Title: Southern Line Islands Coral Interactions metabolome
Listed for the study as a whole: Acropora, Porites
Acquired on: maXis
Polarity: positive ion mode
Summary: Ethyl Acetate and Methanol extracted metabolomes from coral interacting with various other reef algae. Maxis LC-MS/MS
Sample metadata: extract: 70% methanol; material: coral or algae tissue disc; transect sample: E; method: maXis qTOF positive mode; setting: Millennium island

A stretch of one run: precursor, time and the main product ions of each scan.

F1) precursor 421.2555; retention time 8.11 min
109.1002 ... 181
110.1030 ... 160
123.0828 ... 167
151.0478 ... 167
153.0526 ... 1000
165.0030 ... 177
171.0663 ... 170
171.1387 ... 277
177.0874 ... 170
189.0448 ... 202
192.0642 ... 213
211.1863 ... 163
228.1240 ... 174
233.1567 ... 174
242.9120 ... 177
253.0919 ... 163
292.1371 ... 195
310.1262 ... 184
359.1931 ... 188
373.3046 ... 177
419.2738 ... 362
421.2561 ... 521

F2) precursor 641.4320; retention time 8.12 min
115.0731 ... 234
117.0897 ... 199
155.1055 ... 226
166.0863 ... 234
187.1504 ... 226
250.1148 ... 230
251.1894 ... 195
259.8011 ... 243
274.1776 ... 234
325.2015 ... 234
327.1354 ... 257
374.0856 ... 270
383.2141 ... 248
405.7925 ... 199
433.2695 ... 203
449.9703 ... 230
507.3187 ... 230
547.1400 ... 212
637.4223 ... 292
638.4246 ... 314
638.4636 ... 203
641.4262 ... 1000

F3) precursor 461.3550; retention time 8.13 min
155.0663 ... 585
180.0632 ... 524
193.0862 ... 598
195.0606 ... 610
209.1089 ... 524
219.1808 ... 536
247.1241 ... 585
255.1511 ... 610
256.1122 ... 695
278.2064 ... 585
305.7116 ... 610
317.1794 ... 622
321.1940 ... 536
347.1899 ... 720
399.2438 ... 524
401.3145 ... 549
403.3485 ... 536
459.2171 ... 536
459.2990 ... 1000
459.3351 ... 793
459.3458 ... 964
459.4059 ... 890

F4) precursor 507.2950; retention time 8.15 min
115.0742 ... 192
123.0379 ... 162
137.0537 ... 173
166.9160 ... 188
181.1601 ... 195
197.1119 ... 162
198.0911 ... 184
236.1265 ... 211
240.0914 ... 184
249.1026 ... 177
283.1283 ... 173
306.9138 ... 192
333.2443 ... 165
337.1616 ... 177
376.3106 ... 162
410.2986 ... 165
444.3062 ... 158
453.2447 ... 184
504.3412 ... 290
505.3404 ... 1000
505.3882 ... 184
507.2942 ... 252

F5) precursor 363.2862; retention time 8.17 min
97.9861 ... 242
111.0427 ... 358
115.0719 ... 249
135.1149 ... 303
139.1093 ... 303
179.1419 ... 1000
180.1460 ... 352
209.0802 ... 267
219.8435 ... 242
235.1241 ... 236
235.1577 ... 279
251.1137 ... 321
252.9812 ... 230
269.0932 ... 279
289.1409 ... 242
293.0972 ... 285
305.1725 ... 249
318.0414 ... 236
345.2140 ... 339
360.3593 ... 255
361.1891 ... 230
361.2289 ... 285

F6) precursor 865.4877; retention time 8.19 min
249.1369 ... 104
335.1870 ... 82
337.1905 ... 118
356.8918 ... 80
375.2607 ... 91
376.3063 ... 82
385.2624 ... 111
449.2235 ... 87
459.2769 ... 82
471.1941 ... 93
475.3682 ... 84
481.0569 ... 87
510.2055 ... 89
521.4385 ... 93
553.2529 ... 1000
554.2574 ... 586
555.2597 ... 158
613.2831 ... 84
638.4169 ... 98
650.3099 ... 104
685.3703 ... 107
717.3736 ... 100

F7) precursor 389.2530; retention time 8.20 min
96.9956 ... 600
105.0662 ... 560
145.0879 ... 586
149.0185 ... 640
150.0999 ... 533
181.1144 ... 560
188.9491 ... 586
195.0771 ... 573
204.1822 ... 546
209.1810 ... 640
235.1303 ... 573
249.1181 ... 560
252.9780 ... 613
276.9232 ... 627
297.1181 ... 533
331.2740 ... 613
340.2418 ... 546
341.1934 ... 533
386.3062 ... 600
387.1712 ... 707
387.2181 ... 1000
387.2691 ... 560

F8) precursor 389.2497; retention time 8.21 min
92.0922 ... 368
100.0737 ... 472
107.0792 ... 519
123.1116 ... 377
164.1070 ... 453
207.1022 ... 462
212.1218 ... 585
221.1174 ... 396
252.1147 ... 443
259.1761 ... 396
260.9865 ... 490
267.0925 ... 377
277.1387 ... 415
307.1892 ... 396
317.1797 ... 396
327.1826 ... 500
333.1752 ... 387
345.2298 ... 453
347.2125 ... 425
363.2293 ... 377
370.2463 ... 490
389.2462 ... 1000

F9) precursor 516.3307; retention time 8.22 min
147.0750 ... 378
160.1133 ... 378
161.0945 ... 403
162.1015 ... 395
174.1274 ... 386
189.1298 ... 378
193.1196 ... 437
209.0631 ... 378
228.1002 ... 412
230.1156 ... 403
232.1127 ... 403
235.1393 ... 395
243.0211 ... 428
248.1283 ... 412
266.1419 ... 403
344.1804 ... 412
376.3105 ... 462
404.2006 ... 529
443.2703 ... 386
447.2728 ... 403
456.3102 ... 605
516.3251 ... 1000

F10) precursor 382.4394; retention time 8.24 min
91.0617 ... 192
97.0603 ... 168
109.0954 ... 154
121.1123 ... 185
125.0158 ... 157
137.1052 ... 185
137.1304 ... 161
139.0741 ... 168
139.1116 ... 136
146.0941 ... 154
172.1113 ... 129
185.0949 ... 143
219.2006 ... 164
232.1306 ... 147
245.1256 ... 168
246.9145 ... 143
247.0239 ... 154
251.0947 ... 147
251.1231 ... 136
274.2765 ... 143
321.1690 ... 147
382.4380 ... 1000

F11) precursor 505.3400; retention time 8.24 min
111.0489 ... 568
113.0610 ... 691
165.0900 ... 617
191.0918 ... 605
193.0806 ... 642
207.1363 ... 629
230.1244 ... 642
234.1272 ... 765
236.1293 ... 753
239.0991 ... 642
295.1383 ... 592
317.1688 ... 580
333.1882 ... 654
363.2592 ... 704
444.3060 ... 901
444.3452 ... 629
449.2866 ... 852
489.3162 ... 654
503.2780 ... 926
503.3170 ... 1000
503.3277 ... 926
503.3557 ... 790

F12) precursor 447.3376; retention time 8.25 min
113.0144 ... 427
128.9518 ... 553
164.1094 ... 408
173.0866 ... 553
193.0798 ... 476
201.0431 ... 534
235.1241 ... 437
242.9026 ... 427
314.2794 ... 427
319.2209 ... 709
328.6996 ... 447
335.2125 ... 612
336.2122 ... 738
340.1609 ... 447
345.1790 ... 816
377.2296 ... 417
388.2947 ... 495
401.2586 ... 631
417.2265 ... 427
434.4555 ... 447
445.2741 ... 1000
445.3353 ... 912

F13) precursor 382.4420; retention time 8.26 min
107.0483 ... 174
109.1029 ... 152
111.0448 ... 170
124.1184 ... 167
137.0979 ... 170
139.0766 ... 188
158.1849 ... 142
165.9915 ... 152
169.0311 ... 152
176.1349 ... 202
186.2235 ... 152
190.0314 ... 142
203.1739 ... 149
213.0795 ... 188
273.1703 ... 149
285.1210 ... 145
293.2337 ... 152
309.6744 ... 206
325.1946 ... 238
339.2148 ... 145
343.2075 ... 145
382.4395 ... 1000

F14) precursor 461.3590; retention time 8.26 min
105.0683 ... 409
123.0409 ... 739
127.1075 ... 374
149.0560 ... 400
163.1421 ... 374
173.1417 ... 548
188.1211 ... 513
207.1394 ... 504
239.0470 ... 426
247.1180 ... 487
261.1118 ... 383
261.2566 ... 374
287.1343 ... 452
315.1926 ... 469
321.2014 ... 365
351.1510 ... 383
363.2785 ... 452
374.3362 ... 391
459.2381 ... 383
459.3135 ... 539
459.3441 ... 904
461.3577 ... 1000

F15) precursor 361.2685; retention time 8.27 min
90.9706 ... 643
123.0431 ... 893
123.0763 ... 804
129.0559 ... 696
137.0164 ... 839
137.0583 ... 643
158.0072 ... 536
163.0785 ... 607
167.0985 ... 946
179.1436 ... 1000
220.0266 ... 661
227.1092 ... 625
231.0132 ... 875
241.0051 ... 625
247.0898 ... 857
258.0782 ... 893
271.1181 ... 911
286.1503 ... 589
303.1420 ... 572
317.1938 ... 572
327.9749 ... 911
331.2017 ... 714

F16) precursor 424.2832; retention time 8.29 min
111.1106 ... 869
121.0708 ... 697
121.0970 ... 592
123.1160 ... 684
125.1339 ... 579
135.1173 ... 684
153.0530 ... 592
172.0640 ... 605
176.1085 ... 1000
221.1144 ... 829
223.1286 ... 750
237.0877 ... 592
264.1244 ... 592
267.0826 ... 579
277.2215 ... 631
279.1768 ... 631
291.2297 ... 671
296.2921 ... 579
334.2878 ... 579
365.3908 ... 579
367.2384 ... 684
421.2941 ... 579

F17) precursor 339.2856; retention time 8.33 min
109.1005 ... 442
110.0589 ... 356
121.0585 ... 461
135.0382 ... 394
135.1145 ... 394
137.0928 ... 346
150.0633 ... 442
160.0901 ... 394
167.0054 ... 394
183.0665 ... 558
191.1684 ... 385
193.0775 ... 365
193.8470 ... 404
197.1280 ... 423
207.1044 ... 404
245.2248 ... 356
270.2299 ... 423
295.1616 ... 404
295.1933 ... 539
306.2227 ... 414
313.1991 ... 1000
331.2071 ... 442

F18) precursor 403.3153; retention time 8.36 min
135.0498 ... 489
136.9298 ... 467
147.1132 ... 456
159.9668 ... 456
163.0781 ... 444
165.1232 ... 522
173.1334 ... 433
175.0663 ... 467
193.0720 ... 578
197.0777 ... 444
199.0665 ... 622
216.1287 ... 522
253.1104 ... 467
261.1079 ... 478
279.2060 ... 433
288.1833 ... 456
291.1168 ... 456
295.1822 ... 489
315.2251 ... 833
336.1687 ... 444
343.1844 ... 633
403.3149 ... 1000

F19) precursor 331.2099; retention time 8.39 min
109.1196 ... 312
111.0805 ... 348
119.0796 ... 355
121.1102 ... 304
122.0869 ... 319
125.0938 ... 341
131.0853 ... 304
137.0956 ... 326
137.1329 ... 377
172.0828 ... 391
175.0405 ... 398
210.1466 ... 377
223.1465 ... 290
241.0608 ... 268
249.1749 ... 420
253.1777 ... 370
270.2701 ... 312
302.1553 ... 275
327.2438 ... 268
329.1982 ... 283
331.2049 ... 652
331.2095 ... 1000

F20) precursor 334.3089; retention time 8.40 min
93.0713 ... 139
95.0851 ... 256
107.0864 ... 117
119.0860 ... 194
131.0487 ... 114
133.1037 ... 153
142.0204 ... 169
161.1323 ... 161
162.1242 ... 142
180.1434 ... 125
181.0769 ... 139
181.1412 ... 125
197.1285 ... 122
200.1243 ... 133
212.1059 ... 125
292.2358 ... 117
295.1971 ... 272
296.1652 ... 114
296.1994 ... 136
316.1524 ... 125
331.2065 ... 272
332.3302 ... 1000

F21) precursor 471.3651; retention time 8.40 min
95.0842 ... 177
98.9756 ... 108
112.1191 ... 117
121.0948 ... 105
161.1348 ... 117
167.1088 ... 103
193.0475 ... 103
212.0550 ... 117
233.1446 ... 108
236.1263 ... 117
251.0538 ... 117
266.1368 ... 99
270.1390 ... 110
272.1546 ... 108
285.1579 ... 99
302.1655 ... 119
323.1554 ... 114
325.2053 ... 101
337.6622 ... 123
411.1548 ... 110
468.2996 ... 112
471.3648 ... 1000

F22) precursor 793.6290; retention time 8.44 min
150.0882 ... 102
164.1055 ... 91
179.1247 ... 107
184.0740 ... 109
206.1520 ... 104
220.1619 ... 107
221.1709 ... 699
222.1758 ... 194
236.1594 ... 154
248.1560 ... 109
250.1754 ... 1000
251.1753 ... 204
266.1695 ... 285
362.3045 ... 138
405.2051 ... 91
405.3206 ... 112
406.2790 ... 135
406.3064 ... 121
408.3034 ... 96
409.1872 ... 120
409.3001 ... 128
791.4525 ... 99

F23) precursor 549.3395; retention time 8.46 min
123.0780 ... 177
161.0610 ... 171
193.0800 ... 187
223.0979 ... 161
251.1886 ... 174
284.2946 ... 263
295.1877 ... 193
307.2228 ... 171
313.1990 ... 528
377.1894 ... 307
378.2260 ... 215
419.1787 ... 222
437.2121 ... 237
464.1851 ... 168
464.3052 ... 161
485.2770 ... 199
489.3146 ... 424
546.3665 ... 161
547.3545 ... 443
547.3870 ... 256
547.4280 ... 184
549.3395 ... 1000

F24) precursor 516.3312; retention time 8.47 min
133.0430 ... 65
157.1302 ... 63
194.1219 ... 64
202.1208 ... 208
215.1558 ... 63
220.1335 ... 89
221.1140 ... 103
239.2309 ... 65
248.1241 ... 500
249.1318 ... 226
257.2441 ... 66
266.1349 ... 465
288.9818 ... 64
344.1782 ... 150
403.0347 ... 68
404.2008 ... 234
405.2116 ... 128
456.3058 ... 242
457.3142 ... 124
514.3632 ... 96
514.8147 ... 71
516.3289 ... 1000

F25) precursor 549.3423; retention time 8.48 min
133.0590 ... 474
133.0889 ... 608
134.1518 ... 526
181.0849 ... 474
183.0722 ... 557
294.1339 ... 516
333.1312 ... 505
334.2365 ... 526
353.1302 ... 516
377.2643 ... 639
378.2202 ... 1000
389.2259 ... 505
437.2067 ... 526
469.7779 ... 660
487.3633 ... 763
490.2015 ... 505
490.2872 ... 485
491.3612 ... 505
547.3483 ... 680
547.3951 ... 948
547.4265 ... 907
549.3425 ... 938

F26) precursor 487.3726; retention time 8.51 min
116.0820 ... 165
145.1072 ... 173
193.1196 ... 165
217.0403 ... 169
219.1677 ... 314
249.1215 ... 177
252.7314 ... 169
283.1451 ... 177
296.8783 ... 220
319.2391 ... 204
351.1811 ... 165
362.1453 ... 192
377.1605 ... 200
387.2695 ... 165
431.3508 ... 239
450.2370 ... 188
469.3267 ... 180
470.3395 ... 173
484.2844 ... 173
485.2671 ... 255
485.3618 ... 259
487.3717 ... 1000

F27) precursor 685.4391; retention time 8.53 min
108.0513 ... 369
124.0784 ... 454
157.0952 ... 431
207.1821 ... 423
217.1045 ... 408
226.9471 ... 516
234.1698 ... 431
239.2314 ... 385
255.1529 ... 446
301.1405 ... 369
321.1975 ... 369
327.2361 ... 377
353.1414 ... 369
365.3372 ... 377
380.1615 ... 438
403.3184 ... 400
411.1707 ... 400
447.2870 ... 369
490.2720 ... 392
540.6877 ... 385
683.4295 ... 377
685.4296 ... 1000

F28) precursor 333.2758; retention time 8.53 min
91.0522 ... 348
93.0688 ... 411
94.0062 ... 330
103.0602 ... 411
107.0852 ... 312
109.1007 ... 393
123.0756 ... 428
132.0531 ... 402
140.9700 ... 464
151.1065 ... 402
161.1362 ... 420
168.0800 ... 366
177.0790 ... 312
179.1413 ... 357
187.1340 ... 428
199.0051 ... 366
203.1000 ... 330
242.1091 ... 312
249.1871 ... 438
289.1950 ... 348
331.2018 ... 1000
331.2448 ... 420

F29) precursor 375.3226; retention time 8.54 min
138.0527 ... 396
141.0149 ... 396
154.0394 ... 614
154.0567 ... 485
189.1653 ... 386
214.1295 ... 525
215.0420 ... 346
230.8165 ... 713
263.1222 ... 346
265.1344 ... 356
288.1401 ... 376
291.1242 ... 416
303.1557 ... 485
317.1689 ... 396
317.2362 ... 376
324.1687 ... 356
332.1839 ... 465
334.2512 ... 465
359.2532 ... 406
373.2089 ... 436
373.3168 ... 366
375.3209 ... 1000

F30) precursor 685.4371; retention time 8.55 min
115.0826 ... 157
117.0919 ... 154
129.0445 ... 140
175.1325 ... 157
184.0647 ... 166
255.1586 ... 172
262.2450 ... 142
288.9177 ... 175
291.2216 ... 148
307.1611 ... 154
320.8838 ... 151
328.2488 ... 151
373.2701 ... 163
376.3179 ... 157
379.7660 ... 142
405.1794 ... 142
405.2516 ... 154
422.2135 ... 157
447.3037 ... 181
528.0952 ... 163
682.4136 ... 261
685.4348 ... 1000

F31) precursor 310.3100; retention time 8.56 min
76.0582 ... 376
95.0847 ... 461
97.0629 ... 1000
107.0822 ... 692
108.0969 ... 504
109.0997 ... 410
111.0809 ... 410
123.1167 ... 470
124.8823 ... 359
130.9393 ... 402
137.0512 ... 385
142.9953 ... 359
148.9843 ... 427
151.1530 ... 393
153.1194 ... 385
165.1181 ... 367
179.0684 ... 444
198.0685 ... 376
198.2226 ... 419
235.0906 ... 547
235.1425 ... 350
241.1007 ... 419

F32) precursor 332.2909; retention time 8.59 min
91.0504 ... 392
119.1012 ... 392
122.0890 ... 725
133.0660 ... 686
135.0802 ... 804
159.0371 ... 588
159.0773 ... 216
164.0967 ... 686
164.9162 ... 725
168.0337 ... 725
171.1102 ... 1000
191.1717 ... 784
209.0544 ... 844
219.1918 ... 275
222.7897 ... 235
235.1700 ... 784
245.7276 ... 628
267.1866 ... 569
282.1343 ... 549
293.9293 ... 157
298.3339 ... 431
314.0573 ... 961

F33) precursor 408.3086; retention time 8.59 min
119.0817 ... 533
149.0560 ... 478
150.1344 ... 620
159.0924 ... 522
163.0683 ... 489
173.0605 ... 620
184.9812 ... 435
187.1423 ... 489
250.1711 ... 457
252.1873 ... 609
278.2102 ... 467
291.2330 ... 446
295.1413 ... 587
295.1693 ... 630
296.0556 ... 522
321.2025 ... 783
322.2473 ... 587
324.2655 ... 554
339.2162 ... 1000
353.2576 ... 478
386.2632 ... 467
405.3438 ... 543

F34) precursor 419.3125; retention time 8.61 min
87.8990 ... 565
109.0988 ... 529
121.0949 ... 565
141.0340 ... 553
163.1498 ... 553
167.0369 ... 459
173.1313 ... 506
195.0606 ... 1000
207.0936 ... 494
249.1843 ... 506
250.1372 ... 635
256.2717 ... 471
288.2248 ... 506
332.2458 ... 482
334.2733 ... 471
340.1724 ... 459
348.2592 ... 471
352.1888 ... 494
357.2043 ... 518
417.0929 ... 529
417.2458 ... 988
417.3083 ... 471

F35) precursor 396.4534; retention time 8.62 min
96.9957 ... 745
109.0975 ... 946
111.0805 ... 1000
123.1209 ... 1000
142.1186 ... 946
153.0925 ... 837
154.1557 ... 764
179.0899 ... 800
198.0435 ... 800
210.1033 ... 982
255.1292 ... 745
263.1614 ... 818
266.0753 ... 964
285.2824 ... 818
286.3020 ... 782
296.2956 ... 745
301.0596 ... 764
325.3491 ... 782
334.0804 ... 837
366.2547 ... 782
377.2107 ... 745
384.2789 ... 800

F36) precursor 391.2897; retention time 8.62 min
139.1329 ... 312
163.1066 ... 278
165.0492 ... 271
177.0952 ... 361
179.1344 ... 285
199.0222 ... 285
236.1295 ... 271
237.1368 ... 285
239.1179 ... 278
247.0712 ... 271
251.1217 ... 347
294.1377 ... 306
300.1624 ... 292
308.3345 ... 271
319.1075 ... 333
327.2150 ... 285
331.1850 ... 326
332.2241 ... 292
384.2711 ... 354
388.3120 ... 285
389.2530 ... 1000
389.3018 ... 507

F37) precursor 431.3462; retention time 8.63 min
95.0785 ... 414
122.1002 ... 526
151.1093 ... 405
158.9671 ... 422
177.1001 ... 396
193.0838 ... 483
194.0807 ... 431
200.9448 ... 396
233.1207 ... 353
262.0844 ... 388
303.1494 ... 448
304.2177 ... 371
319.0900 ... 457
324.2625 ... 388
331.2275 ... 379
346.3085 ... 543
347.2282 ... 431
371.2163 ... 733
383.1953 ... 388
429.2408 ... 646
429.3182 ... 405
431.3475 ... 1000

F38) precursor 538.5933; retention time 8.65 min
97.0644 ... 259
111.0429 ... 467
124.0854 ... 269
157.0856 ... 249
177.1642 ... 244
178.0953 ... 244
191.1802 ... 239
193.1170 ... 249
202.1174 ... 228
213.0681 ... 223
269.1329 ... 376
296.1588 ... 244
303.2533 ... 264
307.2907 ... 228
325.1663 ... 228
362.2214 ... 269
423.3482 ... 386
495.2681 ... 416
522.4534 ... 234
535.2877 ... 234
536.3412 ... 244
538.5945 ... 1000

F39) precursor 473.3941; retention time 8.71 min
109.0988 ... 87
110.1261 ... 101
119.0861 ... 216
121.1015 ... 97
133.0851 ... 91
256.2717 ... 99
260.2282 ... 87
263.1194 ... 123
263.2357 ... 97
297.1424 ... 121
303.1317 ... 105
330.2173 ... 99
345.2386 ... 103
375.2914 ... 91
399.2920 ... 87
429.1620 ... 97
430.2843 ... 87
451.2637 ... 105
457.3502 ... 89
470.4666 ... 87
471.2766 ... 125
473.3961 ... 1000

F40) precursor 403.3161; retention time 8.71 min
107.0504 ... 649
123.0410 ... 637
128.0000 ... 597
128.9520 ... 584
157.0431 ... 676
163.0176 ... 532
163.1447 ... 558
165.0876 ... 494
225.8124 ... 494
249.1843 ... 558
255.1505 ... 610
263.1162 ... 597
275.1543 ... 610
277.1421 ... 597
287.1614 ... 480
291.1584 ... 676
313.1995 ... 637
317.2082 ... 558
339.2332 ... 532
343.2666 ... 1000
361.2161 ... 584
401.3026 ... 520

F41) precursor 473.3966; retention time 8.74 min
107.0849 ... 179
112.9914 ... 195
116.0493 ... 175
137.1074 ... 206
167.1039 ... 202
179.1087 ... 183
183.0565 ... 210
208.9195 ... 206
219.1745 ... 261
249.1436 ... 183
259.1604 ... 191
273.0686 ... 210
311.6639 ... 175
317.2155 ... 187
361.1501 ... 179
363.1604 ... 214
375.2537 ... 191
401.2173 ... 307
417.2202 ... 191
458.2333 ... 179
471.3383 ... 265
473.3975 ... 1000

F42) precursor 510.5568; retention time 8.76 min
109.1033 ... 312
111.0421 ... 256
125.0939 ... 335
163.1473 ... 261
169.1244 ... 318
169.1632 ... 267
174.0886 ... 318
188.1021 ... 284
220.2217 ... 318
240.2303 ... 290
247.1307 ... 261
257.2701 ... 290
287.2357 ... 358
287.3166 ... 301
393.2232 ... 267
490.5196 ... 256
492.5470 ... 256
493.5521 ... 466
507.3313 ... 415
508.3231 ... 341
508.5454 ... 415
510.5611 ... 1000

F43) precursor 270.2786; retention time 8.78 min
105.0661 ... 1000
115.0696 ... 867
123.0827 ... 977
157.0103 ... 800
171.1047 ... 977
184.1131 ... 644
187.1203 ... 555
191.1714 ... 733
193.9748 ... 311
197.1171 ... 911
209.0714 ... 644
226.1530 ... 778
231.8515 ... 822
242.8466 ... 867

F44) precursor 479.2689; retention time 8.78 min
123.0385 ... 196
127.1051 ... 173
137.1350 ... 235
147.1157 ... 204
181.1195 ... 224
191.1714 ... 192
193.0805 ... 294
219.1745 ... 196
244.9167 ... 200
251.1166 ... 180
257.1450 ... 188
292.2627 ... 204
309.1277 ... 177
317.3528 ... 188
373.1965 ... 188
393.2688 ... 184
413.2839 ... 204
417.3604 ... 204
445.2663 ... 188
477.2033 ... 180
477.3190 ... 271
479.2650 ... 1000

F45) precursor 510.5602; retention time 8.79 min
111.1202 ... 358
129.0874 ... 358
137.0557 ... 328
139.0810 ... 401
193.1884 ... 599
207.1362 ... 358
242.1555 ... 350
256.2663 ... 686
262.1126 ... 358
267.1277 ... 336
294.1371 ... 314
335.1611 ... 358
345.3119 ... 321
361.1982 ... 416
374.9904 ... 358
450.3120 ... 336
492.5488 ... 664
508.3258 ... 365
508.3792 ... 423
508.4306 ... 387
508.5328 ... 350
510.5634 ... 1000

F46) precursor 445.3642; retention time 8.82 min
123.1201 ... 98
139.1044 ... 104
149.0592 ... 113
149.1310 ... 171
153.0452 ... 134
179.1066 ... 102
256.1276 ... 104
306.2403 ... 102
307.1500 ... 94
319.1848 ... 96
346.9409 ... 92
347.3043 ... 98
375.3063 ... 92
387.3163 ... 96
389.2642 ... 159
389.2999 ... 175
399.3346 ... 94
406.8269 ... 94
440.2404 ... 94
443.2690 ... 129
443.3436 ... 173
445.3585 ... 1000

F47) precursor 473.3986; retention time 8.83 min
145.8942 ... 232
160.1154 ... 207
175.9813 ... 217
247.2050 ... 242
251.0439 ... 232
263.0348 ... 232
305.1198 ... 242
307.1046 ... 252
331.2516 ... 252
345.2228 ... 212
361.1483 ... 439
361.2661 ... 252
376.3365 ... 237
382.1660 ... 212
387.2409 ... 222
413.3321 ... 258
415.2645 ... 258
449.2606 ... 207
449.9780 ... 232
471.3505 ... 449
471.4395 ... 227
473.3923 ... 1000

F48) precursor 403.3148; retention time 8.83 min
111.1054 ... 792
121.0267 ... 639
121.0639 ... 597
123.0760 ... 583
169.2093 ... 597
180.9828 ... 570
184.0670 ... 667
193.0831 ... 611
235.0200 ... 570
235.1329 ... 514
263.1930 ... 583
268.0880 ... 583
273.1794 ... 667
293.1750 ... 653
303.7272 ... 695
317.2008 ... 625
319.2310 ... 681
345.2007 ... 583
347.2783 ... 625
376.2982 ... 750
385.3163 ... 542
401.2220 ... 1000

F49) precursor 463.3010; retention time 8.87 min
111.0447 ... 192
121.0269 ... 231
125.0944 ... 188
137.0574 ... 274
137.1258 ... 220
143.0524 ... 177
214.2517 ... 184
235.1332 ... 224
272.1315 ... 177
307.2307 ... 188
323.2161 ... 184
347.1379 ... 188
351.1680 ... 333
363.1530 ... 184
403.3664 ... 188
405.2534 ... 314
417.2184 ... 192
460.3385 ... 294
461.2367 ... 184
461.2856 ... 443
461.4133 ... 184
463.3015 ... 1000

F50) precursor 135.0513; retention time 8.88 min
93.0573 ... 336
94.0622 ... 343
105.0457 ... 314
106.0641 ... 236
119.0560 ... 314
120.0801 ... 493
121.0867 ... 1000
124.0673 ... 214

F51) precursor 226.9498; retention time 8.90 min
103.9774 ... 550
109.0985 ... 400
113.0587 ... 517
115.9594 ... 733
116.0924 ... 650
123.0770 ... 650
123.1201 ... 717
126.9614 ... 567
133.0979 ... 700
141.0218 ... 733
143.0022 ... 983
143.8962 ... 783
144.0968 ... 1000
167.0364 ... 683
173.0602 ... 900
176.1213 ... 550
177.9884 ... 267
183.0235 ... 733
197.1421 ... 1000
209.1115 ... 550
210.0278 ... 733
210.1028 ... 700

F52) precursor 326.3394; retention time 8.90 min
95.0832 ... 275
97.0700 ... 262
97.0896 ... 262
98.1061 ... 294
100.0794 ... 288
109.1068 ... 262
135.1146 ... 294
140.1415 ... 363
147.1205 ... 225
166.1245 ... 312
196.2014 ... 250
209.1144 ... 262
210.2239 ... 319
254.2581 ... 369
256.2592 ... 1000
258.8552 ... 337
269.1254 ... 319
287.1168 ... 250
293.1478 ... 275
301.1900 ... 262
323.1691 ... 231
324.3247 ... 431

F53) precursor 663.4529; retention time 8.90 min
209.0827 ... 349
237.1454 ... 329
304.2270 ... 454
323.2085 ... 382
333.2724 ... 362
334.0650 ... 349
349.2704 ... 368
393.2172 ... 342
421.2328 ... 329
471.0922 ... 441
495.2650 ... 612
496.2552 ... 480
497.2645 ... 368
551.3253 ... 526
552.3295 ... 671
553.3290 ... 533
559.3623 ... 382
560.3509 ... 362
597.4453 ... 579
607.3799 ... 1000
608.3875 ... 454
661.5049 ... 540

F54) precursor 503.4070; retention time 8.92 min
109.0985 ... 268
123.0406 ... 244
135.1147 ... 259
199.0246 ... 229
242.8435 ... 234
250.9179 ... 244
263.0962 ... 249
319.1850 ... 239
360.0945 ... 239
363.2133 ... 234
371.1576 ... 239
393.2292 ... 244
397.3525 ... 293
416.4052 ... 424
445.3460 ... 259
460.2365 ... 278
464.2160 ... 249
474.3309 ... 239
485.3913 ... 337
500.3993 ... 254
501.3819 ... 902
503.4030 ... 1000

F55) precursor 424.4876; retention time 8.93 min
59.9018 ... 69
95.0828 ... 56
112.0305 ... 67
113.0926 ... 56
123.0363 ... 62
123.1114 ... 115
135.0869 ... 58
151.1455 ... 63
161.1245 ... 59
173.0733 ... 63
186.1848 ... 58
189.1300 ... 88
191.1411 ... 67
234.2423 ... 56
240.2698 ... 58
249.0894 ... 58
266.2825 ... 62
295.1038 ... 63
335.2557 ... 75
402.3034 ... 58
404.4020 ... 58
424.4834 ... 1000

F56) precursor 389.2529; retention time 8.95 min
127.0693 ... 120
139.0037 ... 108
173.0422 ... 126
176.0979 ... 139
208.1258 ... 120
214.0392 ... 108
235.1211 ... 145
255.8988 ... 114
279.8988 ... 142
291.1480 ... 130
304.6929 ... 135
305.1725 ... 142
321.2012 ... 130
331.1581 ... 105
331.1907 ... 226
333.1640 ... 151
345.2383 ... 108
373.2278 ... 114
374.2320 ... 142
386.2514 ... 105
387.2308 ... 181
389.2492 ... 1000

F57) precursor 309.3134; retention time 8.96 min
95.0804 ... 381
98.9757 ... 512
107.9645 ... 548
109.1018 ... 1000
111.0763 ... 476
115.0784 ... 548
133.0454 ... 405
137.1259 ... 524
138.0901 ... 428
151.1042 ... 345
181.0502 ... 500
181.0877 ... 405
191.0657 ... 464
200.8599 ... 333
243.0575 ... 381
252.1558 ... 440
252.2647 ... 631
262.1453 ... 452
264.2570 ... 369
270.2798 ... 333
307.1253 ... 488
307.2345 ... 464

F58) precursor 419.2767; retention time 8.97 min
59.9359 ... 307
95.0881 ... 288
123.1160 ... 281
161.0591 ... 320
162.0939 ... 281
165.1182 ... 274
183.0293 ... 288
192.0892 ... 307
204.0686 ... 288
212.0725 ... 333
217.0432 ... 274
218.0031 ... 431
224.0929 ... 301
261.1312 ... 301
266.7477 ... 281
291.1210 ... 471
359.2534 ... 261
401.3068 ... 843
417.2525 ... 320
417.2913 ... 274
417.3669 ... 268
419.2747 ... 1000

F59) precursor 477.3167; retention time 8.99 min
111.0427 ... 264
124.1117 ... 223
153.0527 ... 405
154.0545 ... 236
268.2091 ... 309
277.1451 ... 218
292.1439 ... 218
293.1653 ... 232
294.1374 ... 236
304.1660 ... 227
365.1940 ... 682
375.3918 ... 214
387.3278 ... 273
429.2771 ... 232
475.2486 ... 205
475.3045 ... 323
475.3191 ... 214
475.3372 ... 350
475.3442 ... 373
475.4034 ... 332
475.4901 ... 227
477.3138 ... 1000

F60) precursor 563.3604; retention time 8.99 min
123.0387 ... 313
166.0965 ... 302
180.0686 ... 296
197.0773 ... 788
218.0823 ... 279
226.9487 ... 827
239.0870 ... 475
288.9413 ... 291
290.9273 ... 296
342.1351 ... 285
398.9417 ... 285
449.3120 ... 341
449.3500 ... 307
487.3723 ... 492
503.3349 ... 374
536.8626 ... 307
560.3879 ... 542
560.4298 ... 458
561.3348 ... 397
561.3920 ... 749
561.4358 ... 352
563.3576 ... 1000

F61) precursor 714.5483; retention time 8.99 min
108.1072 ... 158
151.0723 ... 172
186.1199 ... 172
226.9532 ... 158
233.1810 ... 172
251.1169 ... 176
275.1672 ... 197
293.1721 ... 165
306.8925 ... 158
319.1249 ... 161
323.1518 ... 158
331.2001 ... 154
335.2198 ... 179
389.3438 ... 183
392.1687 ... 168
403.2186 ... 158
403.3128 ... 154
447.2953 ... 204
448.3085 ... 158
559.4621 ... 158
711.4612 ... 222
714.5540 ... 1000

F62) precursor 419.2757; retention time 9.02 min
121.1056 ... 227
125.0602 ... 293
137.1303 ... 243
166.0886 ... 232
197.0807 ... 249
220.1414 ... 265
235.0933 ... 210
237.1149 ... 221
261.1424 ... 221
293.1275 ... 204
294.1404 ... 210
329.2119 ... 210
345.1971 ... 287
348.2584 ... 221
362.3073 ... 238
372.2090 ... 221
392.2825 ... 265
400.2302 ... 227
417.1854 ... 215
417.2690 ... 238
417.3145 ... 514
419.2712 ... 1000

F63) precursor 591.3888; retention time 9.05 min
109.1006 ... 145
137.1373 ... 85
147.1157 ... 93
150.0293 ... 93
152.1160 ... 93
177.0895 ... 131
184.0725 ... 89
193.0556 ... 87
207.1419 ... 100
226.9619 ... 89
291.2359 ... 103
341.1892 ... 85
361.1679 ... 91
418.3245 ... 114
424.1209 ... 96
449.2497 ... 96
479.2601 ... 191
480.2708 ... 140
558.4780 ... 98
589.3674 ... 96
589.4706 ... 240
591.3822 ... 1000
